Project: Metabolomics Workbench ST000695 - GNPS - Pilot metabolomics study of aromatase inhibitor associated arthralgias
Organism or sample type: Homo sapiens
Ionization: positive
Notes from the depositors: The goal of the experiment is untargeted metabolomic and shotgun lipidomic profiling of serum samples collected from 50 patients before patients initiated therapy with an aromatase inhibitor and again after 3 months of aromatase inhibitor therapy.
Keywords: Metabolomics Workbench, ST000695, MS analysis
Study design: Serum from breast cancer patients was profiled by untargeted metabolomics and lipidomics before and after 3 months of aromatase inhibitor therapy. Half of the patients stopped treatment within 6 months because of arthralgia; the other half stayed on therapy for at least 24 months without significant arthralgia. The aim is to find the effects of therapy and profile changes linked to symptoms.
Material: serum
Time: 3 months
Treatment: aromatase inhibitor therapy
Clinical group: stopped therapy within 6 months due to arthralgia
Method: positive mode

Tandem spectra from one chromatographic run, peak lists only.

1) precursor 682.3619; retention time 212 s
{"mass": [59.0643, 133.0639, 353.1817, 397.2067, 525.2250, 581.2721, 608.2698, 637.3384, 665.3516, 682.3694],
 "height": [3, 3, 4, 3, 4, 6, 3, 29, 6, 100]}

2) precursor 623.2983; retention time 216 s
{"mass": [59.0609, 623.2983],
 "height": [4, 100]}

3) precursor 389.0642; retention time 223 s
{"mass": [116.9676, 134.9789, 195.0352, 371.0533, 389.0652],
 "height": [32, 4, 100, 19, 8]}

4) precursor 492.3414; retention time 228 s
{"mass": [116.9670, 195.0358, 251.0459, 307.1092, 363.1698, 419.2332, 457.3141, 457.3398, 475.2964, 492.3434],
 "height": [10, 100, 24, 31, 63, 48, 4, 10, 75, 92]}

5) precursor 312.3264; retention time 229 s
{"mass": [88.0757, 118.0851, 125.0986, 179.1220, 221.1152, 222.1214, 256.2621, 295.1829, 295.1966, 312.3266],
 "height": [1, 17, 1, 1, 5, 1, 20, 1, 6, 100]}

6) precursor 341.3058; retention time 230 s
{"mass": [59.0626, 91.0541, 99.0065, 117.0202, 152.0584, 158.9943, 229.0420, 324.3081, 341.3088],
 "height": [3, 3, 67, 22, 4, 4, 15, 18, 100]}

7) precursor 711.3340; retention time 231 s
{"mass": [59.0605, 711.3386],
 "height": [4, 100]}

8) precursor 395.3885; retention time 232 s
{"mass": [59.0627, 274.9323, 274.9519, 279.2680, 292.9452, 324.2168, 335.0537, 378.2491, 378.3288, 395.3867],
 "height": [39, 9, 19, 9, 8, 12, 8, 23, 10, 100]}

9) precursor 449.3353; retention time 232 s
{"mass": [59.0625, 195.0357, 256.9734, 267.0012, 389.3378, 404.2391, 431.0223, 431.3930, 449.3383],
 "height": [100, 19, 3, 8, 5, 10, 14, 10, 42]}

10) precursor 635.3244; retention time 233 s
{"mass": [59.0654, 215.1465, 219.1751, 271.2044, 411.0678, 467.1403, 523.2047, 579.2648, 594.1436, 635.3205],
 "height": [3, 5, 12, 5, 3, 19, 19, 38, 6, 100]}

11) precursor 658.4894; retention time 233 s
{"mass": [133.0634, 133.0824, 177.0904, 459.2611, 459.2816, 554.2872, 598.4066, 623.4594, 641.4101, 658.4864],
 "height": [3, 1, 20, 11, 1, 2, 6, 2, 2, 100]}

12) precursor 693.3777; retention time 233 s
{"mass": [59.0606, 573.2498, 693.3798],
 "height": [3, 2, 100]}

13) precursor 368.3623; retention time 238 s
{"mass": [59.0623, 87.0463, 101.0609, 149.0220, 217.1454, 333.2024, 333.2805, 351.2386, 351.2866, 368.3652],
 "height": [26, 8, 49, 10, 17, 7, 14, 100, 19, 41]}

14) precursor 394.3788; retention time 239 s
{"mass": [59.0625, 195.1222, 232.9835, 250.9901, 293.0023, 311.0136, 359.2542, 359.2931, 377.3305, 394.3770],
 "height": [100, 12, 8, 3, 6, 4, 3, 4, 17, 40]}

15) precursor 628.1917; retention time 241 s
{"mass": [223.0637, 266.9984, 281.0507, 297.0808, 341.0189, 355.0691, 371.1018, 429.0865, 445.1187, 628.1942],
 "height": [23, 17, 19, 8, 19, 90, 100, 18, 26, 55]}

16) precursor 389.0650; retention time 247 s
{"mass": [116.9678, 134.9781, 195.0351, 371.0549, 389.0631],
 "height": [32, 5, 100, 19, 5]}

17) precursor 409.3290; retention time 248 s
{"mass": [71.0873, 113.1319, 149.0233, 150.0262, 167.0336, 168.0375, 279.1581, 280.1613, 392.2869, 409.3271],
 "height": [3, 4, 100, 47, 15, 8, 5, 9, 64, 24]}

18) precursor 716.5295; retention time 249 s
{"mass": [133.0652, 149.0230, 177.0900, 261.1450, 326.3403, 391.2791, 503.2805, 681.5123, 699.4204, 716.5317],
 "height": [2, 9, 20, 3, 16, 10, 5, 2, 2, 100]}

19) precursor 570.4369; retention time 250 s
{"mass": [133.0655, 177.0904, 371.2110, 489.4565, 489.4790, 517.4557, 535.4760, 553.4199, 553.4812, 570.4385],
 "height": [5, 50, 13, 2, 1, 2, 3, 2, 3, 100]}

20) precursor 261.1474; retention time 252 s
{"mass": [98.9754, 99.9780, 116.9889, 140.0003, 141.0088, 159.0325, 159.9744, 160.0014, 160.0362, 201.0396],
 "height": [100, 44, 15, 44, 17, 27, 18, 49, 36, 30]}

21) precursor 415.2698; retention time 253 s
{"mass": [109.1006, 119.0863, 250.9942, 253.2458, 295.0099, 295.1815, 303.0949, 355.2151, 397.3152, 415.2696],
 "height": [8, 26, 6, 5, 7, 14, 9, 8, 6, 100]}

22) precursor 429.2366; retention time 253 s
{"mass": [59.0645, 281.0110, 383.3326, 384.3349, 429.2398],
 "height": [5, 4, 8, 3, 100]}

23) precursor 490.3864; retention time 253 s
{"mass": [55.0579, 59.0682, 100.1131, 223.1340, 455.3725, 490.3837],
 "height": [5, 4, 100, 11, 16, 62]}

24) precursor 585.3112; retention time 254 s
{"mass": [116.9679, 134.9792, 195.0361, 299.1380, 585.3137],
 "height": [8, 2, 100, 13, 20]}

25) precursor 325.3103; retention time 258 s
{"mass": [59.0627, 62.9848, 69.0724, 116.0804, 163.1548, 180.1777, 195.0349, 208.1728, 280.0990, 325.3112],
 "height": [4, 4, 32, 12, 21, 36, 11, 31, 100, 59]}

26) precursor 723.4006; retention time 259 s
{"mass": [59.0633, 351.2641, 411.0525, 663.5501, 682.2353, 723.4060],
 "height": [14, 6, 2, 13, 9, 100]}

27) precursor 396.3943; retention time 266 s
{"mass": [59.0627, 101.0604, 113.1375, 149.0231, 249.0712, 261.1462, 361.2066, 379.2100, 379.2996, 396.3928],
 "height": [100, 7, 3, 35, 7, 7, 4, 16, 2, 36]}

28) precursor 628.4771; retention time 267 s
{"mass": [177.0901, 223.0638, 355.0651, 371.0961, 415.2213, 415.2416, 445.1166, 611.4169, 611.4398, 628.4827],
 "height": [33, 5, 11, 18, 7, 6, 5, 11, 9, 100]}

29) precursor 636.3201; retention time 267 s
{"mass": [533.2212, 563.2427, 589.2800, 619.2944, 636.3174],
 "height": [2, 5, 19, 100, 11]}

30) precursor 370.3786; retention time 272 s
{"mass": [59.0632, 324.3226, 325.2768, 325.3283, 335.2585, 353.2426, 353.2741, 353.3205, 353.3420, 370.3828],
 "height": [66, 10, 12, 62, 8, 16, 9, 6, 12, 100]}
